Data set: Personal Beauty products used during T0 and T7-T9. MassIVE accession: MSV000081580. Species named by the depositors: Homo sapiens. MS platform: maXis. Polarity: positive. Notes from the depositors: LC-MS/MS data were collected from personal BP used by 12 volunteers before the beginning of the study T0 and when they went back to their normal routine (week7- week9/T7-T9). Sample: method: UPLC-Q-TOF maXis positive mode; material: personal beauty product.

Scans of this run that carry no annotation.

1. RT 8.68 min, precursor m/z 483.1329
108.9965 / 83
133.0843 / 101
141.1708 / 92
178.1152 / 102
184.8873 / 108
209.0383 / 71
223.0623 / 60
225.0978 / 61
227.0397 / 74
239.0946 / 66
242.8626 / 89
269.0224 / 64
270.3119 / 69
299.0743 / 66
300.0700 / 58
301.0490 / 64
301.0869 / 67
303.0564 / 74
304.0296 / 71
335.8774 / 58
339.2743 / 69
357.0650 / 77
358.0894 / 79
359.0720 / 80
372.1054 / 61
372.1514 / 67
373.1146 / 82
374.0814 / 64
374.1046 / 105
376.1004 / 82
395.2762 / 73
413.2743 / 63
418.7969 / 58
474.8651 / 112
481.5197 / 74
483.1343 / 1000

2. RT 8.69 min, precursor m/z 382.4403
82.9462 / 356
83.0821 / 293
89.0625 / 103
128.1497 / 276
184.8882 / 172
235.8320 / 287
242.9400 / 305
269.8676 / 362
272.1552 / 201
279.8237 / 207
298.8661 / 287
330.9009 / 270
342.9091 / 259
343.8521 / 287
344.7965 / 218
376.2045 / 287
380.4199 / 287
382.4413 / 1000

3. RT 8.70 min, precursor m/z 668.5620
105.9443 / 37
120.9553 / 84
162.9070 / 45
184.8949 / 69
252.8807 / 37
259.9444 / 62
269.2540 / 52
286.9113 / 43
296.3274 / 187
297.3368 / 55
298.3392 / 48
299.3459 / 68
362.1600 / 42
366.9045 / 55
392.3057 / 60
428.6959 / 40
429.1035 / 53
452.8340 / 35
464.7265 / 50
539.2726 / 38
542.0461 / 46
545.3790 / 46
547.4005 / 40
548.6118 / 1000
548.6807 / 78
548.7222 / 54
549.6147 / 308
550.6102 / 115
551.6168 / 51
586.3152 / 57
623.2463 / 62
623.7477 / 52
627.4620 / 46
653.6136 / 42
666.4276 / 60
668.5602 / 768

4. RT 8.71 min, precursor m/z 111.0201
88.0057 / 548
97.0077 / 1000
100.0119 / 643

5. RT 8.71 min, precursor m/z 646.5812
132.9813 / 45
162.9082 / 42
167.0308 / 51
170.0426 / 44
182.9527 / 45
220.9743 / 49
242.8571 / 44
248.1675 / 44
295.0877 / 44
296.3296 / 90
298.3501 / 47
299.3513 / 119
305.8455 / 56
310.8374 / 43
311.2300 / 54
360.3166 / 36
371.8297 / 45
449.6798 / 63
456.0892 / 50
466.7305 / 46
547.2801 / 50
548.6117 / 1000
548.6683 / 39
548.7274 / 41
549.6146 / 521
550.6144 / 79
550.6897 / 39
551.6231 / 36
556.1682 / 41
565.6484 / 38
566.6222 / 69
567.6359 / 65
578.6010 / 54
583.1815 / 44
643.2856 / 44
646.5830 / 169

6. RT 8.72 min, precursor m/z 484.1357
90.9789 / 313
145.0186 / 353
174.0084 / 240
176.0203 / 307
185.0128 / 287
186.0282 / 253
224.9013 / 200
233.0866 / 187
244.8496 / 513
267.0146 / 233
271.1103 / 120
290.1534 / 293
299.1002 / 233
301.0580 / 347
302.0608 / 267
310.1683 / 327
353.1301 / 453
371.2434 / 180
374.1102 / 293
392.2588 / 260
394.2733 / 307
395.2543 / 240
396.2532 / 213
406.6974 / 240
408.9576 / 180
413.2585 / 247
413.2891 / 307
414.2735 / 173
424.3813 / 260
439.0775 / 253
469.8193 / 307
476.2312 / 107
481.5125 / 193
481.5561 / 213
482.5305 / 253
484.1325 / 1000

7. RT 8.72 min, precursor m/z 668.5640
119.9845 / 93
133.0868 / 120
152.0100 / 128
163.9084 / 109
164.9025 / 67
170.9771 / 116
184.8911 / 77
200.9469 / 84
277.1070 / 77
283.1894 / 81
296.3326 / 121
296.3594 / 95
298.3491 / 128
299.3409 / 65
310.8374 / 95
320.2624 / 74
333.2851 / 69
360.3229 / 114
361.3210 / 65
400.7339 / 90
413.2787 / 77
420.8462 / 70
442.2826 / 102
446.7169 / 91
464.5213 / 84
494.8607 / 69
522.0956 / 88
530.8810 / 102
545.7278 / 70
548.6144 / 1000
548.6995 / 91
549.2397 / 111
549.6157 / 483
662.3239 / 72
666.5206 / 79
668.5601 / 810

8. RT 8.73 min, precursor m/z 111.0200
97.0097 / 900
98.0076 / 857
100.0148 / 1000
106.0138 / 857
106.0302 / 643
109.0172 / 843

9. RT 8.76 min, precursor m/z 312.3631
123.0874 / 61
135.0406 / 76
142.8929 / 65
143.9047 / 66
162.1818 / 48
167.1793 / 52
175.9512 / 60
184.8879 / 40
216.2239 / 36
244.8520 / 88
255.1266 / 69
261.8673 / 48
262.1698 / 64
276.0218 / 58
310.3004 / 62
310.8154 / 26
312.3616 / 1000

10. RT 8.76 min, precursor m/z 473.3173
107.9651 / 236
118.9975 / 250
140.0696 / 212
153.0038 / 279
162.9067 / 289
168.0312 / 231
174.8244 / 236
183.0570 / 231
184.8960 / 255
190.9046 / 236
209.8953 / 173
219.9081 / 159
223.1124 / 173
249.0601 / 524
250.0682 / 231
262.9042 / 202
284.8156 / 452
305.1313 / 255
306.1476 / 442
355.8914 / 231
361.1909 / 481
362.2350 / 168
363.2081 / 298
369.2570 / 245
369.7921 / 197
417.2502 / 1000
418.2591 / 380
424.8224 / 332
426.7954 / 274
431.8001 / 168
442.9086 / 178
445.3343 / 163
450.2689 / 188
454.2683 / 279
471.3297 / 610
473.3240 / 683

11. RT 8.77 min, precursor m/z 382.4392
226.1455 / 254
259.8702 / 154
267.1276 / 158
310.3074 / 146
314.7497 / 117
335.8731 / 179
339.1858 / 146
362.8104 / 150
363.8145 / 112
380.4275 / 183
382.4449 / 1000

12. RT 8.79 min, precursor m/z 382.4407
80.9450 / 137
87.0440 / 184
90.9769 / 107
107.9632 / 154
143.9621 / 209
184.8962 / 154
200.8620 / 121
215.2576 / 154
224.9515 / 104
233.1802 / 135
314.7394 / 66
324.8067 / 102
326.8701 / 151
338.1362 / 168
339.8455 / 88
343.9551 / 129
354.8163 / 151
367.2851 / 124
380.4309 / 297
382.4411 / 1000

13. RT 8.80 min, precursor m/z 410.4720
80.9450 / 64
190.9048 / 61
214.2467 / 41
242.0669 / 19
242.2865 / 20
243.9448 / 64
249.9082 / 80
250.0119 / 16
263.0883 / 103
270.3183 / 56
270.9364 / 72
272.8671 / 72
282.3198 / 108
285.9892 / 70
297.2323 / 74
298.3472 / 80
299.3438 / 77
307.8822 / 91
311.8295 / 88
313.2705 / 41
329.3259 / 56
352.3641 / 102
355.4195 / 39
371.1624 / 81
377.2963 / 95
381.8044 / 47
388.2093 / 97
391.3413 / 42
404.0790 / 52
407.4949 / 34
408.1573 / 74
408.4605 / 171
410.4716 / 1000

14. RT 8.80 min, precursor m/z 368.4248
96.9226 / 166
126.9552 / 139
130.9759 / 120
147.1134 / 213
158.9952 / 139
171.0678 / 33
184.8884 / 44
186.9509 / 172
204.9767 / 98
223.2285 / 33
253.8520 / 114
262.1412 / 87
308.1963 / 131
322.8356 / 98
324.8210 / 125
327.8629 / 120
346.0414 / 101
355.0673 / 117
366.3713 / 90
366.4070 / 166
368.4255 / 1000

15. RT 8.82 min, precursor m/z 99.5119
85.9310 / 365
97.0068 / 419
99.5114 / 1000

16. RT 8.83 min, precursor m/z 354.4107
182.8985 / 62
217.8349 / 72
218.8218 / 45
218.9160 / 117
226.9537 / 99
272.0172 / 97
295.3262 / 60
314.1965 / 122
315.1522 / 132
338.3372 / 82
338.9079 / 50
352.3454 / 102
352.4014 / 99
354.4117 / 1000

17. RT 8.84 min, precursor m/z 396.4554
90.9787 / 104
133.9732 / 106
145.0829 / 140
158.9652 / 132
184.8881 / 104
190.8992 / 85
192.1070 / 106
209.9243 / 33
220.8675 / 99
226.9477 / 116
242.8531 / 83
265.9075 / 106
266.2870 / 111
298.3437 / 87
335.1707 / 144
349.2327 / 35
349.8050 / 69
351.2231 / 97
352.7971 / 83
352.8269 / 90
354.8013 / 161
356.7924 / 92
356.8450 / 40
359.7689 / 95
367.2127 / 85
373.7981 / 80
379.3145 / 90
391.4277 / 54
394.3376 / 149
394.4344 / 121
394.7978 / 71
394.9202 / 47
396.4572 / 1000

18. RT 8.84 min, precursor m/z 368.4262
107.9756 / 317
148.9613 / 65
162.9043 / 200
168.0572 / 138
184.8989 / 203
185.8869 / 100
188.9295 / 86
203.2299 / 131
211.2340 / 176
226.9477 / 179
227.2442 / 183
233.0467 / 159
247.2315 / 186
252.8722 / 269
254.8190 / 135
255.0411 / 135
282.2062 / 176
284.2973 / 148
298.8658 / 131
299.8599 / 107
309.1812 / 114
321.2123 / 186
324.3339 / 131
324.8246 / 107
324.9070 / 100
329.7625 / 148
340.4101 / 179
356.1881 / 183
366.1164 / 65
366.3332 / 124
366.4150 / 200
368.4274 / 1000

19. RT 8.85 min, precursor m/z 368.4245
82.9479 / 162
158.9599 / 116
168.0390 / 99
170.9792 / 185
179.9956 / 97
182.8957 / 125
184.8881 / 423
185.8894 / 108
198.8579 / 193
204.2115 / 51
231.8735 / 116
232.8948 / 205
237.1492 / 142
252.8708 / 134
252.9910 / 82
290.1729 / 71
320.8701 / 62
324.7992 / 145
355.0632 / 165
366.4040 / 318
366.7896 / 77
368.4251 / 1000

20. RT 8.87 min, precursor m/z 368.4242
80.9521 / 81
117.9762 / 49
125.0182 / 81
153.9546 / 9
156.9612 / 79
168.0390 / 96
184.8853 / 72
204.1150 / 61
249.9678 / 70
254.8918 / 28
279.8432 / 73
322.2034 / 69
324.8065 / 15
324.8351 / 106
346.6701 / 57
351.0478 / 54
351.3235 / 66
352.3676 / 39
355.0633 / 96
364.9645 / 28
366.1276 / 73
366.3673 / 33
366.4104 / 84
368.4256 / 1000

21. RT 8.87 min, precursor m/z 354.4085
80.9503 / 96
167.1023 / 65
184.8907 / 72
216.9320 / 83
265.1170 / 55
278.9859 / 92
310.8331 / 94
316.1162 / 144
329.9501 / 79
338.7614 / 61
349.9610 / 120
352.4049 / 120
352.6550 / 55
352.7259 / 65
354.4066 / 1000

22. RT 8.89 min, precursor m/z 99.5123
80.9414 / 1000
99.5094 / 786

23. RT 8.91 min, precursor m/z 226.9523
84.0306 / 398
90.9756 / 981
90.9939 / 667
91.0395 / 370
119.9712 / 565
125.0317 / 269
134.9761 / 398
140.9960 / 621
142.9953 / 407
145.9564 / 509
158.9682 / 426
159.9743 / 333
161.9747 / 519
162.9779 / 611
182.8905 / 333
184.9824 / 435
186.9810 / 1000
190.8993 / 546
191.9858 / 306
195.1305 / 185
203.0033 / 352
209.9791 / 556

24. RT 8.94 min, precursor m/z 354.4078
89.9199 / 62
90.9768 / 56
156.0037 / 79
158.9650 / 93
168.0365 / 34
168.9164 / 72
209.1329 / 67
212.8115 / 27
220.1058 / 40
221.9086 / 24
226.9543 / 95
238.0993 / 90
277.8481 / 101
295.2031 / 83
296.3245 / 54
297.1087 / 50
338.3371 / 38
352.2631 / 67
352.4049 / 46
354.4072 / 1000

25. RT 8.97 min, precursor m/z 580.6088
118.8936 / 99
133.0980 / 153
162.9043 / 167
195.1193 / 115
263.2302 / 93
267.1604 / 99
284.8071 / 63
290.2037 / 101
298.3438 / 244
299.3473 / 142
310.3038 / 110
311.3066 / 121
325.0791 / 74
327.2044 / 140
336.8251 / 77
342.7690 / 47
368.8832 / 156
391.8173 / 126
420.9066 / 66
441.2915 / 123
486.9273 / 258
487.0063 / 123
505.3472 / 145
510.7376 / 82
532.9754 / 96
537.4272 / 112
537.6024 / 142
553.0518 / 90
556.6473 / 129
565.4299 / 110
572.4287 / 96
578.4469 / 134
578.5474 / 93
578.5952 / 142
580.6046 / 1000

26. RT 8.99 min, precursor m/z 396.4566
90.9807 / 120
122.0356 / 109
163.9642 / 91
184.8889 / 120
190.8994 / 111
212.0266 / 85
222.9109 / 87
225.0471 / 96
226.9507 / 113
251.1733 / 113
256.9370 / 154
258.8173 / 102
276.9644 / 59
298.3473 / 104
300.3491 / 65
311.8367 / 109
313.1651 / 113
316.8168 / 98
322.2538 / 122
324.2518 / 67
334.7889 / 76
349.1883 / 109
351.8308 / 117
352.8421 / 107
355.8058 / 50
359.2113 / 109
373.8099 / 70
376.2353 / 113
389.8681 / 120
393.1211 / 52
393.2985 / 65
393.8230 / 67
394.2216 / 87
394.3466 / 518
394.4372 / 235
396.4569 / 1000

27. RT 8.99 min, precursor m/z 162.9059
117.9591 / 1000
162.9073 / 472

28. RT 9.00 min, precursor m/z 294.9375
90.9750 / 119
100.0745 / 525
100.0859 / 390
125.0362 / 508
128.1024 / 314
151.0749 / 441
158.9668 / 474
161.1154 / 449
167.9645 / 390
179.1115 / 330
199.1555 / 229
226.9465 / 1000
229.9525 / 339
270.9889 / 407
273.0183 / 263
273.0446 / 271
283.0252 / 339
293.2155 / 390

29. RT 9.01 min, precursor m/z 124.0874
79.8861 / 82
124.0875 / 1000

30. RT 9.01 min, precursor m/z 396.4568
80.9450 / 62
115.9612 / 75
158.9633 / 228
159.9668 / 65
183.9486 / 50
184.8874 / 78
194.9639 / 45
200.8676 / 106
226.9567 / 17
227.0046 / 109
242.8438 / 56
249.8454 / 68
252.1382 / 84
291.2036 / 39
298.3472 / 61
315.3076 / 98
320.0662 / 70
322.2537 / 51
323.2567 / 57
336.2745 / 59
348.7908 / 87
352.7934 / 51
357.7997 / 56
367.4300 / 104
372.2126 / 65
375.3565 / 68
382.7411 / 65
391.8724 / 96
393.0618 / 45
394.0675 / 31
394.1385 / 87
394.2253 / 68
394.3525 / 427
394.4437 / 51
396.4565 / 1000

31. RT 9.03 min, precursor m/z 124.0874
98.9648 / 76
124.0863 / 1000

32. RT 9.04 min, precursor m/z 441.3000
123.0434 / 595
166.9123 / 345
216.9263 / 440
238.9056 / 388
244.8492 / 328
263.0528 / 259
291.2137 / 129
296.3247 / 328
319.8244 / 474
327.8304 / 466
355.3820 / 310
388.1270 / 293
438.4896 / 164
438.9893 / 396
439.2892 / 440
439.4554 / 466
441.3048 / 1000

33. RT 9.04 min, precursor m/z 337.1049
101.0572 / 895
168.0391 / 719
170.0578 / 895
184.8854 / 807
204.2174 / 807
221.2222 / 1000
260.9195 / 860
278.1632 / 1000
307.9520 / 105
319.3304 / 667

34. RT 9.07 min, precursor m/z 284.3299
115.0430 / 237
116.9722 / 294
140.0675 / 288
168.0495 / 378
210.8898 / 260
215.8999 / 260
216.9205 / 322
216.9410 / 113
218.9161 / 169
220.8713 / 305
230.8608 / 271
231.9011 / 209
235.8900 / 384
238.8794 / 226
243.8953 / 158
251.9116 / 362
261.8990 / 277
268.1785 / 266
279.9074 / 260
284.3326 / 1000

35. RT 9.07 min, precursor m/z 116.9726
86.1450 / 854
116.9744 / 1000

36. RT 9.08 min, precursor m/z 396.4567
90.9806 / 155
91.8836 / 68
107.9652 / 158
158.9600 / 103
168.0417 / 173
174.0736 / 98
184.8895 / 138
188.8447 / 173
222.0271 / 63
225.8379 / 65
226.9433 / 118
254.9935 / 148
277.0700 / 28
283.9152 / 123
284.3274 / 110
284.8102 / 113
300.8107 / 103
318.8970 / 113
322.2464 / 80
322.2785 / 198
331.1972 / 83
331.2659 / 53
340.8723 / 88
347.8520 / 195
352.8044 / 133
353.7946 / 135
355.8055 / 55
394.3419 / 597
394.3988 / 168
394.4406 / 223
394.8727 / 40
396.4565 / 1000

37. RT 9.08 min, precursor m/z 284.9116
116.9721 / 631
131.0281 / 71
192.8709 / 167
202.8616 / 369
215.8968 / 714
216.9262 / 619
220.8645 / 500
228.8954 / 405
233.8971 / 572
234.9015 / 785
235.9020 / 881
238.8669 / 381
243.8299 / 452
243.8826 / 369
244.1777 / 488
252.9247 / 488
253.8773 / 309
256.8890 / 572
261.8943 / 1000
263.8958 / 560
279.9055 / 822

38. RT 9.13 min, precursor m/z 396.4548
90.9787 / 126
111.9613 / 73
113.1319 / 103
120.9858 / 53
157.8416 / 62
158.9349 / 100
158.9625 / 105
184.8880 / 71
190.0130 / 75
190.8992 / 60
193.0117 / 94
226.9496 / 137
227.2651 / 47
228.9285 / 58
232.1188 / 162
241.0718 / 85
284.3273 / 96
284.8069 / 83
298.3436 / 109
319.8206 / 107
330.0115 / 79
334.1631 / 98
351.8342 / 85
352.8006 / 165
353.7983 / 85
355.8167 / 49
356.7285 / 120
358.8380 / 49
394.3445 / 387
394.4382 / 160
396.4564 / 1000

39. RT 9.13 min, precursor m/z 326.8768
90.9749 / 1000
98.9509 / 330
158.9623 / 647
161.0370 / 377
174.0971 / 612
176.9839 / 447
215.8895 / 753
230.8878 / 647
231.1385 / 506
233.8986 / 483
239.9680 / 447
240.8774 / 459
243.9385 / 518
260.2198 / 71
261.8929 / 812
263.8871 / 777
268.1489 / 718
279.9049 / 447
280.8984 / 400
281.9089 / 377
282.8376 / 412
285.9151 / 224
291.8143 / 71
302.9175 / 483
304.9242 / 447
325.2258 / 471
325.3083 / 506

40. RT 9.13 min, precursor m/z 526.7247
80.9485 / 238
120.0038 / 271
125.9736 / 238
133.0818 / 285
134.0882 / 318
184.8880 / 675
190.9033 / 1000
191.0036 / 364
191.9030 / 338
208.9130 / 338
226.9595 / 318
244.8397 / 265
282.8376 / 351
285.2801 / 238
292.8306 / 219
310.7000 / 212
327.1970 / 278
342.7769 / 311
358.7702 / 298
369.7884 / 278
382.3248 / 258
383.3400 / 477
413.7547 / 271
444.7935 / 238
452.7784 / 271
455.0825 / 271
456.1348 / 265
461.2397 / 245
469.2151 / 278
472.7701 / 351
484.6923 / 238
488.3713 / 311
498.9498 / 252
509.3948 / 232
510.4165 / 311
524.4175 / 636
